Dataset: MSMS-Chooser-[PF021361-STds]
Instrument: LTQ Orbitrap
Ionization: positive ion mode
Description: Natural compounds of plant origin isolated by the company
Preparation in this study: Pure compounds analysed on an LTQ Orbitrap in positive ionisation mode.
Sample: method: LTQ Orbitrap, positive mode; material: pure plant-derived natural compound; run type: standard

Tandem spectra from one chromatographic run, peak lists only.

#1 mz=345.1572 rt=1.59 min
pk 233.0913 9
pk 235.0960 8
pk 249.1103 31
pk 250.1179 45
pk 252.1093 12
pk 265.1051 17
pk 266.1127 10
pk 280.1317 15
pk 281.1363 100
pk 313.1624 37

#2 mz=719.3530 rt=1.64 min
pk 224.0825 3
pk 238.0992 4
pk 239.1064 14
pk 247.0986 4
pk 251.1067 9
pk 264.1004 5
pk 278.1176 4
pk 279.1246 6
pk 296.1276 12
pk 360.1800 100

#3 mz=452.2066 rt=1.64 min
pk 134.0367 2
pk 135.8956 2
pk 137.0595 100
pk 143.0488 3
pk 178.0857 18
pk 316.1532 25
pk 370.1882 3
pk 452.2062 26

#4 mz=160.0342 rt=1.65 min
pk 79.0216 64
pk 80.0208 17
pk 80.0250 59
pk 81.0174 81
pk 82.0206 56
pk 106.9997 11
pk 116.0050 100
pk 117.0027 17
pk 118.0014 11
pk 125.0103 21

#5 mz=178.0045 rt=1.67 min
pk 86.0040 5
pk 95.0089 4
pk 106.9997 13
pk 116.0050 100
pk 117.0026 9
pk 118.0013 18
pk 125.0103 22
pk 127.0067 3
pk 137.0014 9
pk 146.0067 26

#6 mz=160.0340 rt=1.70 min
pk 79.0214 59
pk 80.0206 18
pk 80.0247 49
pk 81.0171 82
pk 82.0204 51
pk 106.9995 12
pk 116.0048 100
pk 117.0023 13
pk 118.0011 12
pk 125.0099 18

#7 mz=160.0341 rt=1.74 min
pk 79.0217 53
pk 80.0209 17
pk 80.0250 45
pk 81.0174 63
pk 82.0207 44
pk 106.9998 9
pk 116.0051 100
pk 117.0028 13
pk 118.0014 12
pk 125.0104 20

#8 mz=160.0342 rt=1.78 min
pk 79.0215 37
pk 80.0207 10
pk 80.0249 34
pk 81.0173 54
pk 82.0206 32
pk 106.9997 11
pk 116.0049 100
pk 117.0025 12
pk 118.0012 11
pk 125.0102 15

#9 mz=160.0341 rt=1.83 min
pk 79.0216 34
pk 80.0208 8
pk 80.0249 27
pk 81.0174 45
pk 82.0206 28
pk 106.9999 12
pk 116.0050 100
pk 117.0028 13
pk 118.0014 8
pk 125.0104 17

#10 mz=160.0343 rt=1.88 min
pk 79.0216 29
pk 80.0208 8
pk 80.0250 22
pk 81.0174 37
pk 82.0207 22
pk 106.9999 11
pk 116.0051 100
pk 117.0028 13
pk 118.0016 8
pk 125.0104 18

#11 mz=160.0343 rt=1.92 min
pk 79.0216 28
pk 80.0208 9
pk 80.0250 24
pk 81.0174 37
pk 82.0207 22
pk 106.9997 12
pk 116.0051 100
pk 117.0027 13
pk 118.0012 7
pk 125.0104 19

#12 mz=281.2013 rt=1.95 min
pk 53.8920 3
pk 84.9601 12
pk 160.7996 4
pk 162.9742 4
pk 180.9840 26
pk 198.9943 5
pk 269.1084 5
pk 281.2006 100

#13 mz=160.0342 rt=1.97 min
pk 79.0216 28
pk 80.0249 25
pk 81.0173 37
pk 82.0206 23
pk 86.0038 8
pk 106.9998 12
pk 116.0050 100
pk 117.0027 13
pk 118.0014 8
pk 125.0103 19

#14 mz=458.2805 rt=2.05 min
pk 92.0051 15
pk 203.9545 7
pk 269.9244 8
pk 272.1640 100
pk 324.7025 9
pk 424.2755 9
pk 458.2789 34

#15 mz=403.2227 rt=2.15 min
pk 87.9264 5
pk 92.0123 10
pk 114.9253 6
pk 262.0853 8
pk 294.1123 50
pk 326.1383 100

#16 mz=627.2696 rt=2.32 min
pk 92.0114 10
pk 134.0607 6
pk 178.0854 8
pk 219.1804 6
pk 265.0727 10
pk 280.0953 45
pk 297.0978 12
pk 312.1219 100
pk 316.1526 10
pk 627.2684 16

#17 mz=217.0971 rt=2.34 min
pk 53.9347 2
pk 61.0112 8
pk 102.0764 2
pk 139.1109 3
pk 157.0109 47
pk 178.9458 2
pk 202.0735 19
pk 217.0968 100

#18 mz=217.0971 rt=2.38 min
pk 61.0112 8
pk 73.0516 2
pk 77.8777 2
pk 157.0107 52
pk 177.0778 3
pk 199.0039 3
pk 202.0732 18
pk 217.0967 100

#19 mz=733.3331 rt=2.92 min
pk 239.1070 20
pk 247.0985 8
pk 251.1065 14
pk 255.1010 11
pk 278.1171 9
pk 279.1243 7
pk 296.1278 17
pk 310.1425 8
pk 360.1800 100
pk 733.3318 50

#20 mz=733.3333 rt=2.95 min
pk 224.0830 6
pk 225.0903 6
pk 239.1062 20
pk 247.0986 6
pk 251.1061 15
pk 255.1005 11
pk 278.1178 7
pk 296.1275 19
pk 360.1800 100
pk 733.3321 50

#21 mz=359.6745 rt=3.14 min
pk 225.0909 38
pk 239.1058 100
pk 247.0990 48
pk 251.1052 95
pk 268.1075 36
pk 268.1335 33
pk 278.1175 52
pk 279.1247 33
pk 296.1278 100
pk 310.1415 46

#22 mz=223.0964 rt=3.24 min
pk 61.0112 7
pk 62.0190 38
pk 84.9600 9
pk 149.0231 100
pk 154.9468 10
pk 155.9742 15
pk 177.0543 27
pk 177.9560 9
pk 180.9832 9
pk 200.9720 18

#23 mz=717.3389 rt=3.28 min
pk 239.1062 23
pk 247.0985 10
pk 251.1066 17
pk 264.1005 7
pk 278.1168 10
pk 279.1248 11
pk 296.1277 21
pk 310.1428 10
pk 360.1799 100
pk 717.3369 79

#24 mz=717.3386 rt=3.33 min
pk 239.1063 25
pk 247.0986 11
pk 251.1061 17
pk 264.1004 9
pk 278.1171 13
pk 279.1254 11
pk 296.1280 19
pk 310.1441 9
pk 360.1800 100
pk 717.3372 84

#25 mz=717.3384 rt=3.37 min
pk 238.0990 13
pk 239.1063 28
pk 251.1068 19
pk 264.1015 10
pk 278.1168 13
pk 279.1251 12
pk 296.1281 21
pk 310.1431 11
pk 360.1801 100
pk 717.3370 88

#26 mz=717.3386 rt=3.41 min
pk 239.1077 22
pk 247.0994 24
pk 251.1061 18
pk 264.1028 10
pk 278.1173 25
pk 296.1273 21
pk 310.1441 24
pk 342.1696 32
pk 360.1805 100
pk 717.3375 93

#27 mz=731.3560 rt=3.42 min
pk 239.1065 21
pk 251.1062 18
pk 255.1015 13
pk 264.1006 8
pk 268.1076 8
pk 268.1339 7
pk 281.1165 10
pk 296.1272 21
pk 360.1801 100
pk 731.3550 51

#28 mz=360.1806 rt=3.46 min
pk 177.0011 7
pk 208.0882 7
pk 225.0907 8
pk 238.0992 8
pk 239.1060 18
pk 251.1066 14
pk 270.1136 6
pk 279.1229 7
pk 296.1269 11
pk 360.1795 100

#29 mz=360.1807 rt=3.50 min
pk 92.0109 7
pk 141.9922 6
pk 239.1067 23
pk 240.7350 7
pk 251.1064 17
pk 268.1324 9
pk 279.1255 7
pk 296.1266 18
pk 360.1799 100

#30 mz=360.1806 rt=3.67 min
pk 212.9033 6
pk 239.1068 18
pk 247.0994 9
pk 251.1063 15
pk 265.3231 5
pk 296.1273 8
pk 360.1803 100

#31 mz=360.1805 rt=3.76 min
pk 136.8823 7
pk 187.1506 8
pk 225.0891 8
pk 239.1064 11
pk 251.1055 14
pk 264.1025 10
pk 278.1191 8
pk 296.1275 13
pk 343.9245 8
pk 360.1799 100

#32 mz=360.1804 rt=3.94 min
pk 51.9930 5
pk 92.0110 13
pk 151.8620 7
pk 239.1065 17
pk 251.1061 16
pk 292.0693 7
pk 296.1284 12
pk 336.8950 9
pk 360.1799 100

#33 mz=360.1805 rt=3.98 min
pk 86.0254 7
pk 89.8762 7
pk 161.0576 7
pk 239.1075 9
pk 247.0971 8
pk 251.1073 12
pk 296.1280 11
pk 318.1994 8
pk 351.2141 8
pk 360.1801 100

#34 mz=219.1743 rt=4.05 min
pk 61.0113 24
pk 134.9560 72
pk 150.9507 84
pk 152.9666 65
pk 159.0063 100
pk 168.9613 40
pk 178.9452 45
pk 196.9562 74
pk 200.9991 12
pk 219.1740 19

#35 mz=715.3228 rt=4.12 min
pk 255.1013 42
pk 268.1100 67
pk 269.1167 100
pk 271.0964 29
pk 279.1255 24
pk 281.1168 38
pk 300.1223 44
pk 326.1378 32
pk 328.1189 22
pk 342.1691 53

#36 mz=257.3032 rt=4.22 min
pk 61.0111 7
pk 101.9499 7
pk 134.9558 47
pk 150.9507 64
pk 152.9665 47
pk 168.9613 31
pk 178.9457 55
pk 196.9562 100
pk 197.9741 14
pk 257.3023 23

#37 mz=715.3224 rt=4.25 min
pk 255.1010 33
pk 268.1096 60
pk 269.1166 57
pk 281.1168 65
pk 299.1283 28
pk 309.1357 32
pk 326.1384 55
pk 342.1693 24
pk 358.1642 36
pk 683.2960 100

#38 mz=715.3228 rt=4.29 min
pk 255.1017 28
pk 268.1096 36
pk 269.1172 43
pk 270.0884 16
pk 281.1170 47
pk 296.1264 16
pk 326.1385 43
pk 342.1696 19
pk 358.1641 28
pk 683.2955 100

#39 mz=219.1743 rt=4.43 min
pk 61.0113 16
pk 133.9593 19
pk 134.9559 88
pk 150.9508 100
pk 152.9666 70
pk 159.0063 82
pk 168.9615 52
pk 178.9456 47
pk 196.9560 91
pk 219.1738 28

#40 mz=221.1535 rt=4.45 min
pk 79.0217 23
pk 101.9500 10
pk 122.9410 14
pk 150.9513 14
pk 152.9515 100
pk 154.9665 44
pk 161.0020 17
pk 170.9614 62
pk 197.9580 15
pk 198.9569 42

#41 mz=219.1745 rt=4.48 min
pk 61.0114 25
pk 133.9589 15
pk 134.9558 74
pk 150.9509 99
pk 152.9664 72
pk 159.0063 100
pk 168.9613 50
pk 178.9458 42
pk 196.9560 79
pk 219.1739 27

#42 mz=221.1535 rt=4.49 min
pk 79.0215 22
pk 122.9408 16
pk 150.9508 20
pk 151.9521 14
pk 152.9514 100
pk 154.9667 49
pk 161.0018 17
pk 170.9618 77
pk 197.9577 16
pk 198.9562 41

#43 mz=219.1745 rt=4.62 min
pk 61.0112 23
pk 133.9593 14
pk 134.9558 73
pk 150.9509 100
pk 152.9665 70
pk 159.0064 71
pk 168.9616 45
pk 178.9453 47
pk 196.9563 95
pk 219.1736 25

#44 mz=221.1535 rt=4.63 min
pk 61.0113 16
pk 79.0216 19
pk 134.9559 11
pk 152.9513 100
pk 154.9669 42
pk 161.0018 16
pk 170.9616 81
pk 197.9585 19
pk 198.9567 50
pk 221.1530 13

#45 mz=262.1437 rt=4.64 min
pk 138.9077 5
pk 152.9513 9
pk 192.9624 7
pk 193.9625 9
pk 194.9715 11
pk 197.9747 7
pk 198.9566 13
pk 238.9615 7
pk 262.1434 100

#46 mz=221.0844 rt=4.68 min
pk 73.0472 36
pk 79.0215 16
pk 91.0575 100
pk 150.9508 13
pk 152.9514 29
pk 154.9669 13
pk 170.9612 19
pk 197.9572 14
pk 198.9567 13
pk 221.0835 13

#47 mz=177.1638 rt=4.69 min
pk 86.0037 4
pk 95.0089 4
pk 106.9998 17
pk 116.0050 100
pk 117.0024 10
pk 125.0103 23
pk 137.0015 6
pk 146.0067 30
pk 147.0047 4
pk 177.1631 5

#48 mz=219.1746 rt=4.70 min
pk 61.0112 23
pk 133.9593 12
pk 134.9559 60
pk 150.9509 100
pk 152.9664 63
pk 159.0063 96
pk 168.9614 53
pk 178.9461 52
pk 196.9559 94
pk 219.1739 29

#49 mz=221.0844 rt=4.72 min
pk 73.0472 46
pk 79.0214 23
pk 91.0576 100
pk 134.9556 17
pk 150.9517 21
pk 152.9509 34
pk 161.0023 25
pk 170.9621 28
pk 197.9585 23
pk 198.9566 22

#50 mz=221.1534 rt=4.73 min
pk 61.0112 15
pk 73.0472 13
pk 79.0215 29
pk 91.0575 35
pk 122.9407 18
pk 152.9510 100
pk 154.9664 42
pk 161.0017 18
pk 170.9617 64
pk 198.9562 36

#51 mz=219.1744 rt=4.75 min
pk 61.0112 18
pk 133.9588 14
pk 134.9558 70
pk 150.9509 87
pk 152.9664 63
pk 159.0063 100
pk 168.9614 53
pk 178.9456 49
pk 196.9565 89
pk 219.1741 30

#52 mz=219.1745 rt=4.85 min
pk 61.0112 23
pk 133.9592 16
pk 134.9560 69
pk 150.9510 100
pk 152.9665 67
pk 159.0066 78
pk 168.9616 51
pk 178.9458 46
pk 196.9563 75
pk 219.1740 23

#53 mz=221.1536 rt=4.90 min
pk 79.0217 20
pk 122.9406 16
pk 151.9523 12
pk 152.9515 100
pk 154.9670 50
pk 156.9465 15
pk 161.0018 14
pk 170.9618 77
pk 197.9574 12
pk 198.9569 34

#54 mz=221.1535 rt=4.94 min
pk 79.0216 20
pk 122.9406 16
pk 152.9514 100
pk 154.9670 37
pk 156.9460 9
pk 161.0020 16
pk 170.9615 75
pk 197.9576 17
pk 198.9561 43
pk 221.1530 10

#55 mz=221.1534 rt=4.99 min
pk 79.0216 23
pk 122.9408 14
pk 150.9501 11
pk 151.9519 9
pk 152.9514 100
pk 154.9669 41
pk 156.9451 12
pk 161.0020 15
pk 170.9615 67
pk 198.9564 41

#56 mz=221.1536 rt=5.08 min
pk 79.0216 20
pk 122.9405 19
pk 150.9510 14
pk 152.9511 100
pk 154.9671 41
pk 161.0023 15
pk 170.9614 79
pk 197.9575 12
pk 198.9567 46
pk 221.1536 12

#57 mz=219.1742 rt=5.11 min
pk 61.0113 23
pk 133.9590 16
pk 134.9559 71
pk 150.9510 100
pk 152.9662 79
pk 159.0066 55
pk 168.9615 52
pk 178.9455 49
pk 196.9561 95
pk 219.1739 23

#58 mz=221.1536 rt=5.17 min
pk 61.0113 13
pk 79.0217 21
pk 122.9405 23
pk 151.9520 14
pk 152.9516 100
pk 154.9666 30
pk 161.0028 10
pk 170.9620 69
pk 197.9574 11
pk 198.9568 40

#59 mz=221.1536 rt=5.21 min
pk 79.0218 18
pk 111.0802 11
pk 122.9407 13
pk 152.9512 100
pk 154.9672 49
pk 156.9463 14
pk 161.0022 13
pk 170.9620 73
pk 198.9562 39
pk 216.9673 10

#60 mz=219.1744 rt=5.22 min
pk 61.0113 17
pk 133.9588 18
pk 134.9560 75
pk 150.9509 96
pk 152.9664 75
pk 159.0065 33
pk 168.9613 50
pk 178.9454 47
pk 196.9559 100
pk 219.1734 30

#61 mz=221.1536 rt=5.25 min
pk 61.0112 13
pk 79.0216 15
pk 122.9409 11
pk 150.9511 13
pk 152.9514 100
pk 154.9668 51
pk 156.9464 12
pk 170.9618 77
pk 197.9576 11
pk 198.9563 40

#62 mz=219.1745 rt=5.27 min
pk 133.9587 28
pk 134.9558 69
pk 150.9509 100
pk 152.9666 83
pk 159.0064 33
pk 168.9615 68
pk 178.9461 38
pk 192.9619 16
pk 196.9562 94
pk 219.1740 29

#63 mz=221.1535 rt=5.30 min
pk 79.0216 19
pk 111.0802 11
pk 152.9514 100
pk 154.9670 41
pk 156.9462 16
pk 161.0019 9
pk 170.9617 80
pk 197.9582 9
pk 198.9565 39
pk 221.1532 10

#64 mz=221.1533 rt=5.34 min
pk 79.0216 25
pk 122.9408 18
pk 134.9561 10
pk 151.9528 14
pk 152.9513 100
pk 154.9672 54
pk 156.9466 18
pk 170.9620 83
pk 179.9471 15
pk 198.9569 49

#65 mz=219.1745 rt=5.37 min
pk 61.0112 14
pk 133.9591 19
pk 134.9559 65
pk 150.9508 100
pk 152.9665 63
pk 159.0066 32
pk 168.9609 49
pk 178.9454 32
pk 196.9563 78
pk 219.1732 24

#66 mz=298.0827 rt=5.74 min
pk 73.0474 13
pk 91.0576 36
pk 192.9624 33
pk 193.9697 18
pk 225.0427 10
pk 237.9597 16
pk 267.9987 54
pk 282.0537 15
pk 283.0316 14
pk 284.0297 100

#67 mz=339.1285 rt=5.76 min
pk 73.0472 9
pk 91.0577 26
pk 226.0432 18
pk 227.0409 22
pk 228.0417 31
pk 267.9993 17
pk 284.0305 32
pk 299.0617 14
pk 300.0622 100
pk 339.1283 11

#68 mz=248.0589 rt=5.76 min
pk 55.9368 5
pk 73.8776 5
pk 118.0863 18
pk 225.0428 100
pk 227.0215 16

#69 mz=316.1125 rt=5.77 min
pk 73.0473 9
pk 91.0577 16
pk 268.9951 6
pk 269.9959 15
pk 284.0300 9
pk 285.0267 9
pk 286.0297 30
pk 300.0622 41
pk 301.0593 12
pk 302.0598 100

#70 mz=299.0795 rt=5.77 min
pk 73.0472 27
pk 76.0017 11
pk 90.9773 13
pk 91.0578 63
pk 227.0390 19
pk 228.9709 12
pk 268.9976 85
pk 281.0521 17
pk 283.0299 41
pk 285.0283 100

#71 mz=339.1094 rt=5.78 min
pk 73.0474 11
pk 91.0577 23
pk 225.0424 12
pk 226.0427 19
pk 227.0399 27
pk 228.0406 25
pk 267.9996 11
pk 284.0295 30
pk 299.0609 13
pk 300.0622 100

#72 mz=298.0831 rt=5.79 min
pk 73.0471 11
pk 91.0577 38
pk 192.9620 29
pk 225.0429 12
pk 226.0433 16
pk 237.9599 18
pk 267.9989 55
pk 282.0543 11
pk 283.0312 9
pk 284.0302 100

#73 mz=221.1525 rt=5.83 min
pk 79.0216 20
pk 122.9408 20
pk 135.9559 11
pk 152.9514 100
pk 154.9671 50
pk 156.9462 13
pk 170.9617 70
pk 196.9559 12
pk 197.9568 12
pk 198.9565 49

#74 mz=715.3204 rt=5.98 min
pk 57.0706 18
pk 79.0216 30
pk 83.0495 11
pk 147.1165 13
pk 337.0236 34
pk 393.0839 13
pk 469.1156 9
pk 525.1798 33
pk 581.2421 60
pk 637.3042 100

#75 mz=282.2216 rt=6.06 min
pk 84.9600 30
pk 134.0959 16
pk 162.9737 16
pk 174.8203 8
pk 180.9844 36
pk 211.1336 10
pk 231.9026 9
pk 240.9877 8
pk 259.8966 8
pk 282.2211 100

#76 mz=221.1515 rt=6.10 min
pk 79.0215 23
pk 122.9406 16
pk 150.9508 19
pk 151.9518 24
pk 152.9513 100
pk 153.9674 15
pk 154.9673 37
pk 170.9619 68
pk 197.9569 23
pk 198.9565 37

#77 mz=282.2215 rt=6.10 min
pk 84.9600 14
pk 87.8937 4
pk 134.0960 9
pk 162.9742 5
pk 180.9837 21
pk 198.9940 5
pk 211.1343 4
pk 236.8793 5
pk 240.9868 5
pk 282.2212 100

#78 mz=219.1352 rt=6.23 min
pk 61.0112 8
pk 133.9588 14
pk 134.9559 81
pk 150.9509 100
pk 152.9665 73
pk 168.9613 48
pk 178.9457 43
pk 195.9590 11
pk 196.9563 88
pk 219.1358 9

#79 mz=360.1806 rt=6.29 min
pk 62.9804 6
pk 63.0368 5
pk 238.0977 9
pk 239.1066 19
pk 251.1067 8
pk 278.1179 7
pk 296.1280 15
pk 360.1806 100

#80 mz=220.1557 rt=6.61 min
pk 61.0113 9
pk 72.9376 4
pk 79.0217 10
pk 90.9479 6
pk 134.9560 73
pk 150.9510 100
pk 152.9666 71
pk 168.9615 53
pk 178.9458 48
pk 196.9564 86

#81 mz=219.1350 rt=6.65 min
pk 79.0217 10
pk 133.9589 15
pk 134.9558 72
pk 150.9508 100
pk 152.9664 79
pk 168.9613 51
pk 178.9455 44
pk 195.9588 10
pk 196.9561 76
pk 219.1360 13

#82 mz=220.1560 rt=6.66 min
pk 61.0114 11
pk 72.9377 5
pk 79.0219 9
pk 90.9481 5
pk 134.9562 72
pk 150.9512 100
pk 152.9669 71
pk 168.9618 50
pk 178.9460 44
pk 196.9567 82

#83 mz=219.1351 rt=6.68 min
pk 79.0217 10
pk 133.9591 15
pk 134.9559 70
pk 150.9509 100
pk 152.9666 73
pk 168.9614 52
pk 178.9456 45
pk 195.9591 11
pk 196.9563 89
pk 219.1364 12

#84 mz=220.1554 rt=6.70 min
pk 61.0112 8
pk 72.9375 6
pk 79.0215 9
pk 90.9478 7
pk 134.9558 68
pk 150.9508 100
pk 152.9664 70
pk 168.9613 52
pk 178.9455 47
pk 196.9561 90

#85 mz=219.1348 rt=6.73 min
pk 79.0216 11
pk 133.9588 18
pk 134.9558 72
pk 150.9508 100
pk 152.9664 70
pk 168.9613 54
pk 178.9455 45
pk 195.9588 10
pk 196.9561 84
pk 219.1360 14

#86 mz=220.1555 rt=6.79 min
pk 61.0112 10
pk 79.0215 9
pk 90.9477 5
pk 134.9558 75
pk 150.9507 100
pk 152.9664 67
pk 168.9612 52
pk 178.9455 49
pk 196.9560 81
pk 220.1551 7

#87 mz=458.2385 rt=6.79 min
pk 61.0112 13
pk 152.9663 8
pk 272.1646 9
pk 335.1659 9
pk 355.1917 13
pk 357.2081 24
pk 375.2197 10
pk 417.2119 100
pk 429.7005 7
pk 435.2223 17

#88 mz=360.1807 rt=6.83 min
pk 85.0761 6
pk 197.9525 6
pk 230.9935 7
pk 239.1059 18
pk 251.1063 19
pk 264.1033 7
pk 268.1337 7
pk 283.2780 6
pk 296.1280 8
pk 360.1800 100

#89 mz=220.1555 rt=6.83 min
pk 61.0113 10
pk 72.9376 6
pk 79.0216 9
pk 134.9559 73
pk 150.9509 100
pk 152.9666 66
pk 168.9615 49
pk 178.9457 42
pk 196.9563 73
pk 220.1558 7

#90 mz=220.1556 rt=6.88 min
pk 61.0112 8
pk 79.0216 10
pk 90.9478 5
pk 134.9559 70
pk 150.9508 100
pk 152.9665 71
pk 168.9614 50
pk 178.9456 45
pk 196.9562 88
pk 220.1554 8

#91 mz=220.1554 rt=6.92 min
pk 61.0112 11
pk 79.0215 10
pk 90.9478 6
pk 134.9557 79
pk 150.9507 100
pk 152.9663 74
pk 168.9611 54
pk 178.9454 50
pk 196.9560 88
pk 220.1558 9

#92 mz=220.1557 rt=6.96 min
pk 61.0113 10
pk 79.0217 10
pk 134.9561 74
pk 150.9511 100
pk 152.9667 77
pk 168.9616 56
pk 177.1136 6
pk 178.9459 50
pk 196.9565 94
pk 220.1557 10

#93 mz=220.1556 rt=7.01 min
pk 61.0113 10
pk 79.0216 10
pk 111.0916 9
pk 134.9560 77
pk 150.9510 100
pk 152.9666 76
pk 168.9614 53
pk 178.9457 53
pk 196.9563 86
pk 220.1554 16

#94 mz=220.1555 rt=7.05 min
pk 61.0112 10
pk 79.0216 10
pk 111.0915 9
pk 134.9560 70
pk 150.9509 100
pk 152.9666 74
pk 168.9615 52
pk 178.9457 42
pk 196.9564 78
pk 220.1561 16

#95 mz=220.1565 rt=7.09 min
pk 61.0112 11
pk 79.0214 9
pk 111.0912 8
pk 134.9557 65
pk 150.9506 100
pk 152.9662 70
pk 168.9610 53
pk 178.9453 49
pk 196.9559 84
pk 220.1550 18

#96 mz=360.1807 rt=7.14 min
pk 87.0914 7
pk 112.9022 7
pk 137.8351 7
pk 162.8116 7
pk 212.0816 8
pk 230.2424 7
pk 235.0352 7
pk 239.1070 10
pk 251.1070 11
pk 360.1797 100

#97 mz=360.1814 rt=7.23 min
pk 87.0922 7
pk 128.1181 8
pk 239.1068 19
pk 247.0991 9
pk 251.1072 16
pk 256.8231 7
pk 278.1172 8
pk 278.8722 6
pk 314.1620 8
pk 360.1811 100

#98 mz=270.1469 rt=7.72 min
pk 110.0713 23
pk 149.0822 15
pk 161.0826 19
pk 163.0976 14
pk 185.0008 13
pk 186.0028 20
pk 188.0928 16
pk 229.1200 21
pk 254.1176 13
pk 270.1469 100

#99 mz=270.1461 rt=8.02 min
pk 110.0715 18
pk 122.0713 15
pk 149.0818 14
pk 157.0056 17
pk 161.0819 15
pk 163.0979 20
pk 185.0009 17
pk 186.0030 22
pk 229.1203 20
pk 270.1461 100

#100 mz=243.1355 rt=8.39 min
pk 120.0552 23
pk 134.0706 8
pk 161.0821 92
pk 163.0972 9
pk 175.0981 8
pk 179.0926 23
pk 202.1084 100
pk 203.1157 8
pk 220.1189 40
pk 243.1352 64

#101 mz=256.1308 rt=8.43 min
pk 89.0601 16
pk 133.9595 100
pk 149.9546 28
pk 151.9705 28
pk 176.0942 11
pk 177.9493 35
pk 195.9600 90
pk 214.1094 12
pk 239.1501 14
pk 256.1315 26
